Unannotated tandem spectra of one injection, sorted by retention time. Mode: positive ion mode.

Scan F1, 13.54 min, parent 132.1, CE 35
86.0:100

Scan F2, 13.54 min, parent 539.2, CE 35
204.0:5 318.2:10 335.6:4 336.2:3 406.2:2 410.2:3 413.0:2 431.0:7 521.1:100

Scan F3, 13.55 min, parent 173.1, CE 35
70.1:2 85.9:5 86.9:6 101.7:4 105.0:4 112.3:7 113.0:9 115.9:16 126.9:100 128.0:8 129.8:3 131.9:5 143.0:10 144.0:3 145.0:8 155.0:11

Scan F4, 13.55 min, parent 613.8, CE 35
432.0:28 461.8:28 462.6:22 463.3:22 466.9:28 468.4:13 481.7:61 482.5:15 484.2:100 485.1:66 523.0:27 524.2:37 534.2:13 541.2:15 550.3:23 577.2:36 595.4:29 596.6:34

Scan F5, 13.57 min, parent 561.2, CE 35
244.1:3 250.1:2 268.1:12 358.2:29 430.2:2 432.2:4 471.2:100 472.3:3 489.3:70 525.1:2 543.2:42

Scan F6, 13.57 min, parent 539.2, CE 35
204.1:4 210.1:2 318.1:14 336.1:8 410.2:5 431.1:6 521.1:100

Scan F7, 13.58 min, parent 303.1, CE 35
173.9:100 285.1:5

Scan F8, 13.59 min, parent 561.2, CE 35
244.1:3 268.2:19 358.2:33 369.4:2 431.2:2 432.1:3 453.2:3 471.3:100 472.3:3 489.3:84 501.3:2 525.1:2 543.3:40

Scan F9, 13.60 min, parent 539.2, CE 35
204.1:6 318.0:11 336.2:6 410.0:3 431.0:6 521.2:100

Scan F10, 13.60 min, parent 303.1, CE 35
173.9:100 285.2:3

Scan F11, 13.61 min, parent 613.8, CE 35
432.1:25 452.0:17 462.2:34 463.2:14 481.2:12 482.2:100 483.1:18 484.0:99 485.2:99 497.2:18 498.4:13 548.0:20 569.1:11 570.2:13 575.8:13 577.1:14 583.1:13 595.2:33

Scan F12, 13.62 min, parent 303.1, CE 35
173.9:100 285.1:3

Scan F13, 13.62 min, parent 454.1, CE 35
323.2:5 325.1:100 337.1:2 409.6:2 410.3:2 436.3:2

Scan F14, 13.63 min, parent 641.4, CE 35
221.1:6 235.2:7 263.2:6 343.3:8 351.4:5 361.3:32 362.3:6 364.2:20 379.3:100 382.4:36 400.3:26 458.5:5 510.1:15 512.1:10 513.3:7 583.3:8 606.5:5 623.4:10

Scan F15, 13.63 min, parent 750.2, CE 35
274.9:16 429.3:24 477.9:16 506.5:62 518.7:18 541.3:17 551.2:16 583.4:55 585.2:19 599.2:100 603.3:17 604.9:33 620.9:96 652.3:50 684.0:47 710.5:32 730.7:38 732.6:28

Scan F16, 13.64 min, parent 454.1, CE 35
249.1:3 302.3:3 322.0:3 323.1:11 325.2:100 337.0:8 391.6:3 409.2:6 435.3:4 436.3:7 445.9:3

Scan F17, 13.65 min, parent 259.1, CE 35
130.0:100 144.1:6 149.2:2 154.6:5 159.6:2 162.1:3 195.3:4 210.9:3 213.5:2 215.1:5 216.2:9 218.0:6 223.1:2 227.1:6 241.2:44

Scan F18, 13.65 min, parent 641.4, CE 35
221.2:3 235.2:5 251.1:9 261.3:3 263.2:4 343.3:7 361.3:39 362.3:6 364.3:14 379.4:100 382.3:25 400.4:19 492.0:6 510.1:14 511.9:16 513.4:4 583.3:4 623.4:9

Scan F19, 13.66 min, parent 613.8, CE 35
432.0:11 439.1:6 450.8:6 462.3:15 464.1:7 482.1:45 483.0:24 484.0:83 485.0:100 517.5:6 550.5:6 567.1:8 569.1:11 576.6:11 578.3:8 583.4:9 595.2:10 596.3:8

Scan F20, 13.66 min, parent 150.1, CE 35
104.0:32 132.9:100

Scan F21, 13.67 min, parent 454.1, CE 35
302.2:2 323.1:5 324.1:3 325.1:100 337.1:3 409.2:3 435.5:2 444.9:3

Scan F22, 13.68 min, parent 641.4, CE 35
221.1:6 235.2:10 251.2:5 343.3:9 351.5:5 361.3:47 362.3:9 364.3:22 379.3:100 382.4:32 400.3:29 510.1:19 512.2:17 513.4:8 523.5:6 583.3:15 623.3:11 624.2:4

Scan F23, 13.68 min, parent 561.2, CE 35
244.1:4 268.0:17 358.1:38 359.3:5 453.3:5 471.2:100 472.4:20 489.3:74 490.3:14 543.3:33 544.3:10

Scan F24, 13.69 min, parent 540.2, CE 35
204.1:3 210.1:2 318.1:8 319.3:8 336.1:2 337.1:5 372.6:2 409.0:6 411.0:6 431.2:4 432.1:4 521.1:37 522.2:100

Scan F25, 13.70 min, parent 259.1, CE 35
129.9:100 241.2:2

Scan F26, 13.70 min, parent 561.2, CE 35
244.2:4 268.1:17 269.2:2 358.2:34 359.3:5 453.3:2 471.3:100 472.3:23 489.3:73 490.3:17 543.3:30 544.3:10

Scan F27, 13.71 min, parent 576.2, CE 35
314.2:2 401.1:4 439.4:2 443.9:2 445.1:23 447.1:100 458.2:2 459.7:5 468.7:4 487.2:7 505.1:4 516.0:2 538.2:2 540.0:7 558.6:6 559.4:2 567.0:2

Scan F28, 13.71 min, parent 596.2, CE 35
465.0:3 467.0:100

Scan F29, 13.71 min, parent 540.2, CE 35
204.0:6 318.1:14 319.0:5 336.0:10 337.1:3 409.2:7 410.4:3 411.3:6 425.4:2 431.1:4 432.1:3 521.1:100 522.1:71

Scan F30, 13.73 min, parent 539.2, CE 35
204.0:3 205.0:3 210.1:3 318.1:9 319.1:11 336.0:5 337.1:6 409.1:5 410.2:2 411.2:7 431.0:4 432.1:5 521.2:56 522.3:100

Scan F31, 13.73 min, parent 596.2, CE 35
465.0:4 466.5:12 467.1:100

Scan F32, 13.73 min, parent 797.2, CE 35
337.1:17 463.0:16 502.6:30 520.3:21 567.2:16 583.2:44 588.1:19 590.2:18 597.0:17 646.3:53 666.1:100 668.1:62 669.1:23 698.7:26 707.1:60 759.1:28 778.7:33 779.4:29

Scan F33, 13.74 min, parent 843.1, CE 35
308.2:47 583.2:48 654.1:87 692.5:44 693.8:40 696.9:59 697.9:63 703.5:35 710.4:43 713.1:100 714.3:73 749.2:38 776.6:48 778.1:80 784.9:39 786.0:34 824.7:37 825.4:69

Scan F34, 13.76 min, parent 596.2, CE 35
465.1:5 467.1:100

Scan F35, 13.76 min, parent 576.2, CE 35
272.0:2 444.1:5 445.1:27 447.0:100 487.1:4 505.3:2 540.2:5 558.2:2 559.2:4

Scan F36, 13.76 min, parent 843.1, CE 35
381.0:42 471.3:22 553.5:37 583.3:41 661.0:30 679.8:31 692.4:54 696.9:23 697.6:40 710.9:49 712.7:44 714.0:100 778.1:27 782.5:20 821.7:19 826.5:19 833.4:27 842.9:19

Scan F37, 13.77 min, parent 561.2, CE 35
244.1:3 268.1:14 358.2:31 359.2:4 471.2:100 472.3:18 489.3:65 490.3:14 543.2:26 544.3:7

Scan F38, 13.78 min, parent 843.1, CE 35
541.8:45 553.0:65 567.0:25 582.2:53 604.2:29 667.3:35 694.1:79 710.7:53 713.7:100 714.3:51 726.6:54 757.4:28 770.8:36 778.0:67 788.7:60 797.1:70 805.1:46 807.2:40

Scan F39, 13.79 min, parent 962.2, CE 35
682.2:17 683.4:8 695.5:18 702.5:16 706.1:7 719.6:100 780.6:11 787.0:8 813.2:11 816.1:19 830.9:37 833.0:53 870.0:17 872.1:12 878.4:10 924.1:10 944.5:21 945.7:8

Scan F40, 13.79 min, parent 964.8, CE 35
479.6:13 562.0:20 684.3:15 697.6:13 715.2:10 721.6:11 750.8:11 766.2:13 782.0:12 813.3:15 814.1:24 815.1:24 832.9:21 835.2:100 836.1:43 899.9:24 918.3:42 946.3:16

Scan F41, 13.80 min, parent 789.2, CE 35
314.1:9 415.6:9 486.6:19 541.3:16 608.0:9 637.3:100 638.2:41 643.2:27 643.9:9 658.1:21 659.3:75 660.2:66 661.1:16 673.2:12 691.5:26 696.4:15 704.3:13 731.4:9

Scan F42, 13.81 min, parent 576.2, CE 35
357.2:2 394.8:2 400.8:2 444.1:4 445.1:27 447.1:100 487.1:5 530.1:3 540.1:9 557.4:3 559.2:3

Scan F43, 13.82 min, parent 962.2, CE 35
555.3:27 695.4:32 701.6:51 702.7:25 719.5:100 795.2:45 797.2:22 818.6:24 831.0:69 832.7:69 833.3:39 846.5:31 847.9:25 864.6:22 867.7:25 875.6:37 898.0:33 944.6:63

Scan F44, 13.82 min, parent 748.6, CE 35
429.6:19 489.3:25 583.4:29 616.1:23 617.0:100 618.9:87 619.7:47 631.2:21 641.0:17 652.2:18 667.3:17 687.4:19 691.4:35 702.2:18 704.4:33 712.3:37 729.7:47 731.2:27

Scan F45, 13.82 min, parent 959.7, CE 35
569.9:25 572.0:21 685.0:34 728.1:21 798.0:32 808.0:16 809.2:47 809.9:40 813.1:24 827.8:80 829.8:100 830.4:37 831.1:55 843.3:18 844.5:18 872.7:58 875.0:40 923.0:57

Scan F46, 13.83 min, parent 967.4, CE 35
633.3:64 746.7:43 786.0:22 792.2:24 818.1:88 836.0:100 837.9:79 851.7:36 865.0:43 877.4:40 883.7:54 889.7:50 902.4:61 923.1:22 929.0:67 931.0:50 949.3:38 967.2:41

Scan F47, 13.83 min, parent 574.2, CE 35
259.2:2 316.1:2 392.8:2 401.0:8 423.1:12 430.5:3 443.1:11 444.4:15 445.1:100 453.2:2 485.1:2 516.1:9 530.2:3 538.2:7 555.9:6 556.6:3

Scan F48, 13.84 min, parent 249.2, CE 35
133.1:13 133.9:8 141.9:3 158.8:4 159.9:8 173.1:3 175.2:2 177.0:9 187.0:3 189.2:3 203.0:2 205.1:2 213.0:4 216.7:4 231.0:100 232.1:7

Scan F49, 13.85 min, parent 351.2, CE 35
131.9:6 147.1:2 199.9:3 214.1:2 220.1:100 222.0:30 239.9:2 254.2:2 305.0:2 307.2:2 313.0:5 315.0:38 333.0:3 334.2:4

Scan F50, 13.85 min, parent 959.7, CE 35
382.2:8 391.3:8 413.1:19 666.9:19 701.4:9 728.4:9 738.6:19 774.5:15 808.2:26 809.8:26 810.5:30 821.4:8 828.0:100 830.2:38 858.7:46 896.9:8 913.1:10 923.1:9

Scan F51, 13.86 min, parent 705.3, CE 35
429.2:14 493.8:14 496.1:32 524.2:13 554.1:44 555.5:15 556.2:30 558.1:28 572.4:16 574.0:81 575.7:41 576.3:35 640.0:18 659.0:17 666.9:23 669.0:25 686.8:42 687.6:100

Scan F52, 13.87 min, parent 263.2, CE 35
129.8:4 132.1:50 134.8:37 150.6:10 166.1:7 173.0:61 187.9:4 189.8:7 191.0:22 200.9:6 203.1:6 206.2:6 206.9:7 217.1:18 222.0:100 231.0:12 245.1:42 246.0:11

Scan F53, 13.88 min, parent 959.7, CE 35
349.6:19 525.1:50 549.9:13 788.2:63 826.5:14 828.2:89 830.1:60 893.8:10 922.9:100 939.8:25

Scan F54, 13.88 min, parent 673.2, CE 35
429.2:23 453.2:17 477.2:17 505.1:15 522.4:29 523.2:21 523.9:25 541.0:22 542.1:100 544.0:81 558.1:46 567.1:21 583.2:21 607.6:19 608.5:21 637.1:82 649.3:18 655.2:39

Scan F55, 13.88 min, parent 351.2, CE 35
128.9:3 132.0:6 200.0:3 201.9:3 220.0:100 222.1:9 254.2:5 313.0:4 315.2:26 333.2:4 334.0:2

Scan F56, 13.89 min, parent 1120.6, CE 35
666.5:25 669.9:30 861.8:22 911.4:16 921.0:10 946.9:29 958.6:21 987.7:19 989.0:49 991.2:65 1030.3:18 1033.9:56 1036.5:47 1046.1:21 1066.4:35 1075.1:100 1083.1:17 1084.0:53

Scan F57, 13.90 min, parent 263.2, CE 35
135.0:100 166.1:45 173.0:49 174.2:11 187.2:11 191.0:19 199.2:15 201.2:10 217.3:13 218.3:13 219.2:24 221.4:9 222.1:43 228.0:29 231.0:14 233.4:42 245.2:73 246.2:38

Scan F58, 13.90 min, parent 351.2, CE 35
132.1:8 147.0:2 202.1:3 220.0:100 222.0:9 254.1:5 315.1:17 333.1:6 334.2:3

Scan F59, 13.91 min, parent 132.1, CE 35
85.9:100

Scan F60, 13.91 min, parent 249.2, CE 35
114.9:7 118.1:14 132.0:7 133.1:14 133.9:13 151.1:4 152.1:3 159.9:4 172.8:7 176.9:13 187.1:5 191.0:9 204.2:5 205.2:4 212.9:4 216.9:7 231.1:100 232.2:7

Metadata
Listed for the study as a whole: food metagenome, blank sample
Acquired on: LTQ-FT (Thermo Fisher Scientific)
Run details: organism: food metagenome; food: Cheese (Parmesan)
Study: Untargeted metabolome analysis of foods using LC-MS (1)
